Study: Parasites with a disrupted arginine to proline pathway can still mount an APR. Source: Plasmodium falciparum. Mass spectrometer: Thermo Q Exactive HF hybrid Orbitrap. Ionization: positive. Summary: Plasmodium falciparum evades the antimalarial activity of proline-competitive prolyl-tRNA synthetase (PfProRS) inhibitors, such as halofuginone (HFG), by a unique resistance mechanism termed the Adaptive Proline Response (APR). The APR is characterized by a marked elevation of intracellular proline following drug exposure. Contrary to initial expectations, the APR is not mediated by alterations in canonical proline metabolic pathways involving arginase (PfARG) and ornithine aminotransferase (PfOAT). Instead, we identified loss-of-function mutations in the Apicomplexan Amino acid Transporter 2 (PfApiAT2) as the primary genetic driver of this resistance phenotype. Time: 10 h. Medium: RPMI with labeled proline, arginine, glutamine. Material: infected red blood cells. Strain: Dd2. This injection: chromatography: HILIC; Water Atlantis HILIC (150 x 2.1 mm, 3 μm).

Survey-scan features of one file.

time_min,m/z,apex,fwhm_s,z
1.88,157.049,7.4e5,5,-
1.88,219.195,3.3e5,4,-
1.89,277.127,2.3e6,5,1
1.89,449.148,7.2e5,3,1
1.89,699.602,6.8e5,6,1
1.89,729.649,4.6e5,4,1
1.89,522.237,3.6e5,4,1
1.89,723.599,7.8e5,3,1
1.90,77.956,9.9e5,2,-
1.90,295.202,3.6e5,4,1
1.90,267.171,2.0e6,1,-
1.92,329.149,4.4e5,5,-
1.92,77.956,1.4e6,3,-
1.92,746.675,1.2e6,4,1
1.92,650.645,9.9e5,4,1
1.92,98.984,9.9e5,4,-
1.92,77.957,8.3e5,3,-
1.92,156.138,7.8e5,4,1
1.92,78.067,7.1e5,4,-
1.92,211.109,5.8e5,3,-
1.92,284.294,4.5e5,4,1
1.92,78.068,4.2e5,4,-
1.92,175.402,4.1e5,4,-
1.92,628.601,1.1e6,3,1
1.92,174.149,7.6e5,3,-
1.93,646.612,2.9e6,3,1
1.93,630.617,2.4e6,4,1
1.93,622.612,9.8e5,3,1
1.93,620.596,8.0e5,3,1
1.93,604.602,3.8e5,3,1
1.94,139.075,4.8e5,7,-
1.94,641.259,6.5e5,4,1
1.94,401.340,6.1e5,3,1
1.94,178.086,5.5e5,3,-
1.94,182.154,4.5e5,4,-
1.94,417.335,3.6e5,3,-
1.95,210.112,5.0e5,3,-
1.96,115.075,8.4e5,5,-
1.96,566.549,7.2e5,3,1
1.96,569.568,3.4e5,3,1
1.96,354.284,3.4e5,4,-
1.97,158.027,1.5e6,21,1
1.97,100.075,2.9e6,23,-
1.97,120.089,1.0e6,1,-
1.97,568.565,8.3e5,3,-
1.97,493.217,6.3e5,3,1
1.97,133.064,4.6e5,1,-
1.97,476.190,3.5e5,3,1
1.97,520.508,2.1e6,3,1
1.97,163.075,8.1e5,4,-
1.97,536.503,4.4e5,3,-
1.98,269.128,7.6e5,9,-
1.98,540.535,5.6e5,3,1
1.98,289.273,4.2e5,4,1
1.98,107.085,1.7e6,2,1
1.98,91.054,1.4e6,2,-
1.98,147.065,3.3e5,4,-
1.99,397.200,2.0e6,3,1
1.99,295.117,1.9e6,3,1
1.99,637.622,8.9e5,3,1
1.99,133.065,8.7e5,4,1
1.99,488.300,7.7e5,3,-
1.99,108.059,5.5e5,3,-
1.99,103.801,1.2e6,2,-
1.99,108.058,6.2e5,3,-
1.99,275.257,5.0e5,3,1
1.99,105.070,4.2e5,4,-
2.00,418.219,6.5e5,4,-
2.01,239.127,6.0e5,6,-
2.01,261.242,3.7e5,3,-
2.01,102.128,1.6e6,8,1
2.02,387.192,2.9e6,3,1
2.02,226.180,1.4e6,3,1
2.02,195.087,8.9e5,10,-
2.02,244.190,8.5e5,3,1
2.02,123.081,8.1e5,7,-
2.02,247.226,7.8e5,3,-
2.02,420.346,6.4e5,3,1
2.02,611.248,3.4e5,3,1
2.03,94.065,6.1e5,3,-
2.03,542.249,3.6e5,3,1
2.05,338.092,6.6e5,4,-
2.05,91.054,5.3e5,3,-
2.05,443.205,3.5e5,3,1
2.05,192.138,2.2e6,3,1
2.05,283.050,6.6e5,3,-
2.05,282.029,4.5e5,3,-
2.06,237.992,1.4e6,4,-
2.06,266.000,7.0e5,4,-
2.06,364.341,3.9e5,3,-
2.06,354.336,1.0e6,3,1
2.06,501.988,9.8e5,3,-
2.06,390.312,4.7e5,3,1
2.07,74.096,1.0e6,8,-
2.07,350.325,9.1e5,3,1
2.07,223.976,8.9e5,4,-
2.07,256.117,8.9e5,2,1
2.07,284.294,7.4e5,3,1
2.07,474.248,7.1e5,2,1
2.07,451.172,3.5e5,3,-
2.07,333.299,6.2e5,3,1
2.07,224.091,5.2e5,4,-
2.08,249.205,7.5e5,3,1
2.08,422.149,5.8e5,2,-
2.08,352.320,1.7e6,2,1
2.08,336.310,1.6e6,2,1
2.08,717.612,1.2e6,3,1
2.08,277.200,1.0e6,2,1
2.08,171.138,9.4e5,2,-
2.08,294.227,7.8e5,2,1
2.08,228.232,6.3e5,2,-
2.08,256.263,3.9e5,3,-
2.08,445.185,2.5e6,3,1
2.08,462.211,2.2e6,3,1
2.08,125.090,1.7e6,2,-
2.08,319.283,1.5e6,2,1
2.08,307.247,3.3e5,2,-
2.09,169.086,5.7e5,5,-
2.09,322.294,4.2e5,2,-
2.09,225.148,3.8e5,5,-
2.09,291.252,1.4e6,2,1
2.09,308.279,1.1e6,2,1
2.09,75.737,5.2e5,2,-
2.09,305.268,4.3e5,2,-
2.09,75.738,3.4e5,2,-
2.10,221.138,4.0e5,2,-
2.10,121.101,5.7e5,3,-
2.10,235.190,4.6e5,2,-
2.10,279.179,4.2e5,2,-
2.10,200.201,4.0e5,2,-
2.10,689.279,3.4e5,3,-
2.11,183.078,2.4e6,2,1
2.11,380.336,1.3e6,2,1
2.11,394.352,8.9e5,2,1
2.11,336.325,8.7e5,3,1
2.11,101.060,7.6e5,2,-
2.11,438.378,7.3e5,2,1
2.11,293.195,6.4e5,2,-
2.11,468.389,6.3e5,2,1
2.11,363.309,5.1e5,2,-
2.11,153.077,4.7e5,8,-
2.11,476.263,4.5e5,2,-
2.11,482.404,4.5e5,2,-
2.11,155.047,4.2e5,2,-
2.11,277.237,3.9e5,2,-
2.11,209.153,3.7e5,3,-
2.11,255.112,3.2e6,2,-
2.11,448.232,2.6e6,2,1
2.11,315.133,2.6e6,3,1
2.11,279.093,2.4e6,2,1
2.11,431.205,2.3e6,2,1
2.11,172.169,1.7e6,2,1
2.11,123.081,1.6e6,5,-
2.11,297.132,1.4e6,2,1
2.11,424.362,1.1e6,2,1
2.11,282.278,7.5e5,2,1
2.11,361.138,7.0e5,3,1
2.11,298.273,5.7e5,2,1
2.11,141.091,5.7e5,5,-
2.11,375.154,5.5e5,2,-
2.11,377.170,5.3e5,2,1
2.11,345.143,5.2e5,2,1
2.11,329.149,5.0e5,2,-
2.11,235.154,4.5e5,2,-
2.11,347.159,3.9e5,2,-
2.11,181.122,3.7e5,6,-
2.11,111.080,3.7e5,14,-
2.11,324.289,3.7e5,2,-
2.11,193.159,3.7e5,2,-
2.11,368.263,3.6e5,2,-
2.11,267.158,3.6e5,4,-
2.11,197.117,3.4e5,5,-
2.11,301.117,3.2e6,2,1
2.11,244.190,2.9e6,2,1
2.11,328.320,2.7e6,2,1
2.11,326.304,1.9e6,2,1
2.11,333.144,1.7e6,2,1
2.11,181.026,1.6e6,2,-
2.11,195.087,1.2e6,6,-
2.11,211.133,8.0e5,7,-
2.11,97.065,7.8e5,9,-
2.11,217.107,7.2e5,3,-
2.11,212.164,6.6e5,2,-
2.11,109.101,6.3e5,6,-
2.11,200.164,6.0e5,2,-
2.11,251.164,5.8e5,3,-
2.11,95.085,5.6e5,4,-
2.11,153.091,5.2e5,6,-
2.11,343.187,5.0e5,2,-
2.11,89.060,5.0e5,4,-
2.11,316.284,4.2e5,2,-
2.11,302.268,3.8e5,2,-
2.11,137.096,3.6e5,13,-
2.11,391.149,3.6e5,2,-
2.11,211.169,3.6e5,2,-
2.11,230.175,3.6e5,2,-
2.11,482.383,3.5e5,2,-
2.11,212.091,3.4e5,3,-
2.11,195.138,3.4e5,14,-
2.11,377.044,3.4e5,2,-
2.12,188.957,1.8e6,3,-
2.12,603.534,1.7e6,3,1
2.12,190.957,1.5e6,2,-
2.12,171.149,1.1e6,12,1
2.12,207.159,9.9e5,10,-
2.12,172.133,9.9e5,3,-
2.12,601.518,9.6e5,3,1
2.12,313.273,9.3e5,3,1
2.12,183.101,9.2e5,7,-
2.12,577.518,8.3e5,3,1
2.12,107.070,8.2e5,3,-
2.12,167.106,7.9e5,4,-
2.12,155.106,7.7e5,4,-
2.12,575.502,6.2e5,3,1
2.12,227.127,4.5e5,5,-
2.12,599.503,4.3e5,2,1
2.12,179.106,3.9e5,7,-
2.12,139.112,3.7e5,4,-
2.12,230.102,3.7e5,2,-
2.12,147.931,1.8e6,3,-
2.12,149.931,1.7e6,3,-
2.12,339.288,6.8e5,4,1
2.12,170.117,3.3e5,7,-
2.13,444.056,6.8e5,12,-
2.14,369.351,6.3e5,4,1
2.15,118.065,9.5e5,22,-
2.15,728.168,8.8e5,5,-
2.15,158.027,2.3e6,3,1
2.15,141.000,8.2e5,6,-
2.16,250.987,2.1e6,4,-
2.16,682.126,4.7e5,5,-
2.16,729.171,3.5e5,5,-
2.18,250.987,2.1e6,1,-
2.18,499.056,5.4e5,11,-
2.19,446.053,8.4e5,11,-
2.19,448.050,5.7e5,8,-
2.19,179.040,5.1e5,11,-
2.19,501.053,3.7e5,11,-
2.20,338.049,1.3e6,12,-
2.20,340.046,1.1e6,11,-
2.20,336.052,6.9e5,12,-
2.20,711.068,6.3e5,7,1
2.20,715.062,5.1e5,11,1
2.20,177.043,5.0e5,10,-
2.20,285.046,4.4e5,11,-
2.20,342.043,4.1e5,11,-
2.20,497.059,4.1e5,11,-
2.20,391.053,3.3e5,11,-
2.20,393.050,3.3e5,10,-
2.20,250.987,2.3e6,2,1
2.20,163.133,1.7e6,7,-
2.21,166.097,3.3e5,18,1
2.23,250.987,2.4e6,3,-
2.24,100.076,2.7e6,2,-
2.26,196.170,3.1e6,7,-
2.27,74.096,5.2e5,2,1
2.27,100.076,3.2e6,4,-
2.30,74.096,4.6e5,1,-
2.30,158.027,1.3e6,7,-
2.31,74.096,4.9e5,2,-
2.32,265.003,1.8e6,3,-
2.32,163.133,1.4e6,6,-
2.33,100.075,2.9e6,1,-
2.34,119.086,3.7e5,3,-
2.36,250.987,2.6e6,7,-
2.37,265.003,1.8e6,2,-
2.38,250.987,2.5e6,2,-
2.38,186.221,2.4e6,1,-
2.38,265.003,1.8e6,7,-
2.38,460.269,3.7e5,9,1
2.38,119.086,4.1e5,2,-
2.39,701.617,4.4e5,8,-
2.41,125.091,1.4e6,1,-
2.41,171.149,4.3e5,2,-
2.42,158.027,1.1e6,4,-
2.44,125.090,1.8e6,5,-
2.44,163.133,1.1e6,6,-
2.44,250.987,2.4e6,2,-
2.44,195.088,1.1e6,5,-
2.44,197.173,4.9e5,11,-
2.44,118.065,4.9e5,1,-
2.44,171.149,4.5e5,4,-
2.49,195.088,1.7e6,3,1
2.49,194.154,4.1e5,87,-
2.49,125.084,3.3e5,28,-
2.50,195.088,1.9e6,6,1
2.50,102.128,1.6e6,14,1
2.51,153.077,6.4e5,24,1
2.51,217.107,4.3e5,3,1
2.51,448.232,4.3e5,3,1
2.52,183.078,5.1e5,3,-
2.52,226.180,2.1e6,1,-
2.52,301.118,1.5e6,6,1
2.52,172.169,8.6e5,2,1
2.52,199.180,8.4e5,2,1
2.53,207.159,2.6e6,1,1
2.53,244.190,2.4e6,1,1
2.53,186.221,2.0e6,2,-
2.53,681.648,1.4e6,2,1
2.53,328.320,1.1e6,2,1
2.53,315.133,9.0e5,2,1
2.53,333.144,7.8e5,6,1
2.53,326.304,7.6e5,2,1
2.53,300.289,2.1e6,2,1
2.54,226.180,3.0e6,1,1
2.54,100.076,3.0e6,2,-
2.54,131.107,3.3e5,3,-
2.54,207.159,2.8e6,2,1
2.54,125.091,1.6e6,1,-
2.54,199.188,1.5e6,3,1
2.54,158.027,1.0e6,5,-
2.54,200.164,8.8e5,1,1
2.54,438.378,4.6e5,3,1
2.55,74.096,6.3e5,14,-
2.55,224.185,3.4e5,3,1
2.55,186.221,2.3e6,1,-
2.55,212.164,5.0e5,3,1
2.55,279.093,7.0e5,3,1
2.55,118.065,5.2e5,7,-
2.56,125.091,1.5e6,1,-
2.56,424.362,5.9e5,6,1
2.57,186.222,2.7e6,1,-
2.57,201.232,6.2e5,10,1
2.57,158.027,1.1e6,1,-
2.58,158.027,1.2e6,1,-
2.59,125.090,1.6e6,5,-
2.59,102.128,1.4e6,2,-
2.61,158.027,1.1e6,2,-
2.62,201.232,5.5e5,6,-
2.62,250.987,2.2e6,7,-
2.62,163.133,6.2e5,8,-
2.62,630.191,4.7e5,10,1
2.62,100.075,3.3e6,6,-
2.62,197.173,4.1e5,5,-
2.63,195.088,1.2e6,3,-
2.63,74.096,6.6e5,8,1
2.63,102.091,4.2e5,7,1
2.63,100.076,3.0e6,2,-
2.65,155.106,5.1e5,4,-
2.66,172.133,1.8e6,7,-
2.66,196.169,3.2e6,4,-
2.66,186.221,3.0e6,6,-
2.66,195.088,1.1e6,6,-
2.66,361.139,4.7e5,16,-
2.66,109.101,3.9e5,10,-
2.68,197.173,4.3e5,10,-
2.70,158.027,1.3e6,2,-
2.70,74.096,6.0e5,2,-
2.70,141.000,4.4e5,4,-
2.74,196.170,3.2e6,2,-
2.74,651.145,1.1e6,12,-
2.74,172.133,9.1e5,6,-
2.74,186.222,2.9e6,3,-
2.74,672.179,2.2e6,11,-
2.74,654.148,1.1e6,11,-
2.74,667.184,1.1e6,11,-
2.74,698.213,5.1e5,13,-
2.74,666.132,3.6e5,12,-
2.76,158.027,1.3e6,4,-
2.76,141.000,5.0e5,12,-
2.76,74.352,4.0e5,11,-
2.77,614.180,1.7e6,12,1
2.77,653.155,1.5e6,11,-
2.77,697.210,1.2e6,13,-
2.77,74.352,5.1e5,6,-
2.77,655.152,4.5e5,11,1
2.77,699.205,3.6e5,12,-
2.78,163.133,5.6e5,3,-
2.78,179.128,4.5e5,3,-
2.78,668.187,4.2e5,11,-
2.79,674.133,6.2e5,17,-
2.79,632.170,4.6e5,15,-
2.79,673.182,4.2e5,11,1
2.79,251.185,7.4e5,13,1
2.80,195.088,1.1e6,3,-
2.80,667.139,4.8e5,15,-
2.80,158.027,1.1e6,2,-
2.81,158.027,1.0e6,1,-
2.82,193.143,3.7e5,1,-
2.83,179.128,5.3e5,2,-
2.84,199.188,6.3e5,25,-
2.84,179.128,5.8e5,1,-
2.84,163.133,5.8e5,3,-
2.84,170.117,4.8e5,11,-
2.85,197.173,4.0e5,3,-
2.86,74.096,5.4e5,3,-
2.87,100.076,3.2e6,11,-
2.88,158.027,1.5e6,4,-
2.88,267.097,7.9e5,3,-
2.88,118.065,5.7e5,21,-
2.88,172.133,4.8e5,8,-
2.90,74.096,4.9e5,2,-
2.90,444.056,3.3e5,28,-
2.90,250.987,1.8e6,5,-
2.93,267.097,1.3e6,3,-
2.93,171.149,3.8e5,21,-
2.94,196.169,3.2e6,25,1
2.94,193.143,5.9e5,8,-
2.94,163.133,5.8e5,5,-
2.95,74.096,5.6e5,2,1
